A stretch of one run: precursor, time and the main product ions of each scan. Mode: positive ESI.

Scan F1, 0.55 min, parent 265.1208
223.1162;6
222.1150;49
200.1068;5
198.0731;4
190.0813;6
165.0567;9
163.0418;8
152.0609;5
145.0541;8
145.0316;5
144.0485;21
140.1130;4
137.0627;6
136.0656;11
135.0459;7
134.9772;4
126.0407;6
124.0502;8
123.0826;6
123.0454;100
122.0720;19
122.0521;6
113.0293;4
112.1099;17
105.0365;4
84.0795;13
81.0458;8
77.0376;6

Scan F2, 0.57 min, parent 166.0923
121.0873;16
120.0826;90
119.0767;6
104.0633;7
103.0558;100
103.0232;6
102.0470;8
95.0535;5
93.0703;14
92.0512;5
91.0461;7
82.0324;5
77.0431;6

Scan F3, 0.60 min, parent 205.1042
188.0702;8
171.0650;5
170.0643;15
160.0757;4
159.0916;13
147.0685;3
146.0622;73
145.0811;3
144.0811;33
144.0437;4
143.0729;61
142.0670;17
133.0824;3
132.0835;24
130.0678;21
128.0442;3
119.0697;6
118.0654;100
117.0580;28
116.0627;9
115.0544;25
109.0318;3
92.0576;4
91.0515;8
86.0977;3

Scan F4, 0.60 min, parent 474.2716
472.2810;3
459.2249;2
310.2150;3
236.1360;4
234.1201;2
223.1187;14
223.0943;2
222.1141;100
221.1267;2
165.0586;9
155.0843;8
151.0793;3
127.0904;3
123.0454;9
105.0351;5

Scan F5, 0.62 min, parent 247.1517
245.1279;4
212.0715;3
189.0768;7
188.0708;24
171.0661;3
170.0614;26
160.0738;3
147.0631;20
146.0618;100
146.0266;3
145.0856;5
144.0815;39
144.0436;3
143.0748;27
142.0660;6
130.0687;5
119.0675;10
118.0662;49
117.0685;5
115.0430;3
103.0578;3
91.0559;3
84.9666;3

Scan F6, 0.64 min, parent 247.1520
189.0755;4
188.0724;29
171.0675;3
170.0609;13
155.0605;3
147.0658;11
146.0616;100
145.0841;6
144.0824;44
144.0404;2
143.0735;28
142.0660;8
119.0694;9
118.0664;73
118.0428;3
117.0700;6
115.0556;8

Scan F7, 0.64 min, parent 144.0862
142.0650;23
141.0578;6
130.0820;6
129.0697;12
128.0532;13
127.0558;12
118.0623;8
117.0586;64
116.0595;24
115.0555;100
115.0349;8
103.0544;12
92.0595;5
91.0568;19
90.0486;6
89.0383;10

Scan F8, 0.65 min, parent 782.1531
623.0296;2
622.0291;19
162.1105;2
161.1080;7
145.0855;12
144.0822;100

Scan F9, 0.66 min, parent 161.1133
156.0668;3
155.0618;9
145.0837;16
144.0817;100
143.0742;54
143.0474;3
142.0657;6
132.0855;2
128.0513;6
127.0555;5
118.0698;2
117.0687;18
116.0622;6
115.0555;28
103.0549;6
91.0549;6
91.0355;2

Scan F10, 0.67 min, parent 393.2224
374.9612;17
355.9533;16
329.1844;15
327.1761;15
286.0762;15
285.9557;21
285.1508;15
225.0682;16
223.0587;100
221.0859;16
210.9653;19
193.0546;18
189.1366;15
165.0525;21
164.0320;17
153.0197;36
150.9785;18
149.0226;39
144.0846;23
143.0291;17

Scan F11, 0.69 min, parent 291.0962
212.9677;3
207.0649;6
204.1103;3
203.0723;3
189.0520;3
179.0739;9
177.0562;4
165.0555;6
163.0402;6
161.0594;13
154.0569;3
153.0590;6
149.0599;4
149.0204;3
147.0448;35
144.0804;3
143.0501;5
140.0443;8
139.0396;100
138.9818;3
137.0261;3
133.0645;3
124.0499;11
123.0452;46
119.0524;9
111.0425;4
86.0960;3

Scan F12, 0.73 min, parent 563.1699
409.0914;17
299.0534;15
291.0891;19
287.0559;80
285.0769;20
275.0527;37
273.0760;52
267.0667;21
257.0443;20
255.0667;56
245.0819;35
243.0695;24
233.0485;18
231.0661;64
227.0712;17
191.0352;15
189.0558;46
187.0754;17
179.0347;28
171.0458;25
167.0362;31
165.0565;16
151.0407;23
147.0455;100
139.0406;76
123.0444;33
119.0502;46
107.0496;60

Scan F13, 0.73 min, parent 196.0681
179.0535;13
178.0492;33
154.0751;8
150.0548;8
139.0694;14
138.0679;78
137.0382;6
136.0404;93
135.0482;6
123.0425;18
111.0600;7
110.0731;28
109.0435;8
109.0142;6
108.0458;100
107.0509;9
80.0504;8

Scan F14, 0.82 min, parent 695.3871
657.1981;7
622.0225;11
531.3256;8
514.2804;7
457.2450;9
294.1971;17
293.1889;33
223.1157;10
222.1161;100
141.0015;8

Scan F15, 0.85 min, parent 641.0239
637.9879;5
617.9626;6
603.0326;13
602.0270;100
582.0309;12
540.0034;15
538.0087;6
518.0268;5
455.9987;8
435.9734;5
290.0053;8
270.9839;6

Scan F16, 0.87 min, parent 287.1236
272.1313;8
244.0932;6
243.0886;20
226.0685;2
216.1154;4
216.0783;12
202.1042;4
200.0812;3
198.0685;9
190.0978;2
173.1080;17
172.0883;25
168.1032;100
158.0877;5
157.0744;2
150.0928;21
135.0687;4
132.0842;4
122.0996;6
119.0506;9
105.0341;44
103.0539;3
91.0551;4
82.0637;4
81.0745;2

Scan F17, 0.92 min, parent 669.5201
659.9711;5
640.9864;5
630.2876;5
623.0349;17
622.0291;100
619.9739;5
602.0215;26
582.0252;9
540.9990;9
540.0049;21
507.1017;6
477.9890;5
475.9882;9
455.9898;7
437.9056;5
415.9679;5
354.2379;5
335.1717;5

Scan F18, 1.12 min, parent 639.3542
622.3395;4
604.0146;5
603.0231;19
602.0197;100
582.0200;14
562.0043;5
539.9926;13
519.0081;5
518.0022;9
455.9883;9
439.2748;6
393.9651;7
371.9594;4
293.1856;8
291.1834;5
222.1127;41
222.0877;7
219.1496;10
123.0482;6

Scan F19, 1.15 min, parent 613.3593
558.0219;100
499.0906;64
373.0906;98
216.1499;71

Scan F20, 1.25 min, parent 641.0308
637.9902;8
622.0363;7
619.9597;7
603.0251;25
602.0236;100
582.0151;19
562.0112;6
541.0186;6
540.0071;18
537.9397;8
523.0043;6
519.0005;10
518.0056;12
496.9718;6
455.9774;8
393.9774;6
339.2248;5
293.1910;8
291.1810;6
273.1227;6
270.0232;6
228.9523;6
223.1191;7
222.1148;20
125.9888;6

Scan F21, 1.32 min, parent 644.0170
644.0104;53
638.9840;7
637.9828;6
603.0197;18
602.0244;100
583.0075;7
582.0018;8
581.9041;6
562.0110;15
540.0022;10
521.9941;6
517.9967;12
479.9965;7
477.1621;6
435.9690;8
393.9640;8
373.9717;6
351.9624;7
339.2101;6

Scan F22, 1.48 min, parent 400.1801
395.9651;5
393.9723;8
375.9546;10
373.9631;6
352.1985;8
351.9600;5
339.2205;6
331.9599;18
329.9672;8
311.9507;10
298.9774;5
288.9320;7
269.9376;5
269.0759;8
254.9245;8
248.1321;8
247.9331;15
247.1279;12
246.9273;5
245.9325;5
222.1145;19
221.1096;100
158.1219;7
151.9832;9
149.9901;6
133.9712;58
131.9733;7
115.9612;28

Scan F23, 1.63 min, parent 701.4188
644.0211;100
639.9915;33
622.0446;71
621.9941;33
602.0206;32
203.0192;35
126.0957;30

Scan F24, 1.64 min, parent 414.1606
366.1809;10
353.1893;6
269.0932;6
267.9380;5
247.1241;14
234.0818;5
222.1107;12
221.1079;100
210.0915;5
190.9978;7
172.0984;5
119.0533;5

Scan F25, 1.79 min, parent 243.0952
225.0792;5
218.0898;5
217.0849;5
216.0798;72
200.0805;6
199.0717;15
198.0648;49
197.0853;4
183.0429;11
173.0895;13
172.0888;100
171.0456;5
170.0753;20
157.0657;9
155.0496;10
145.0778;17
131.0727;5
130.0675;11
103.0573;6

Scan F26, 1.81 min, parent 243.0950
225.0768;4
217.0781;16
216.0783;74
201.0843;2
200.0823;10
199.0703;12
199.0442;2
198.0675;77
197.0851;3
190.0993;2
183.0446;3
182.0746;5
173.0916;13
172.0883;100
170.0732;33
157.0666;5
146.0789;2
145.0773;16
143.0614;4
142.0551;2
131.0729;3
130.0665;10
128.0497;3
118.0616;4
103.0535;5

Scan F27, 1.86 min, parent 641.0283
637.9742;10
603.0275;18
602.0235;100
582.0151;13
562.0350;11
542.0112;8
539.9982;10
519.9984;6
517.9998;10
461.9431;6
455.9936;5
413.9760;6
350.9513;5
168.0048;5

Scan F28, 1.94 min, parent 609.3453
591.3105;9
581.3300;6
427.2716;11
372.2158;5
371.1945;11
321.2055;6
294.1943;5
293.1856;23
267.1503;6
223.1200;18
222.1150;100
207.1532;13
165.0552;15
143.0832;4
123.0440;7

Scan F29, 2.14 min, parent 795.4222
792.3585;11
731.9340;11
729.9357;10
711.9281;9
709.9222;6
691.9155;7
622.0220;10
602.0308;9
577.2964;6
563.2780;6
527.7396;12
492.2238;11
464.2144;11
422.1942;8
421.1709;6
395.1686;7
393.1966;6
382.1747;8
350.1476;11
332.1343;6
322.1439;5
311.1317;16
310.1384;19
283.1443;7
264.1444;17
263.1411;100
147.0332;6
110.0744;21

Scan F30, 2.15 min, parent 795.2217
792.3417;12
729.9370;17
711.9186;7
655.2799;10
622.0322;10
591.3073;7
540.0024;11
474.2092;7
464.2154;14
443.2047;7
372.1705;8
367.1635;9
350.1501;11
322.1472;7
311.1443;9
311.1250;8
310.1355;24
301.1303;8
283.1434;11
264.1439;20
263.1398;100
240.0950;7
235.1157;7
213.0849;9
195.0785;8
155.0813;8
110.0726;43
101.0708;7

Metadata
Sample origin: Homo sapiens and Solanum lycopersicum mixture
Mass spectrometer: maXis
Sample: serum percent: 50; extract: 70/30 methanol/water, SPE Oasis HLB; material: mixture of human serum (NIST SRM 1950), human fecal extracts and tomato seedling extract
Dataset: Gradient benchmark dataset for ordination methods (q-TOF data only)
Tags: Non targeted LC-MS/MS, metabolomics, Benchmarking dataset, Gradient benchmarking dataset, Pyramid benchmarking dataset
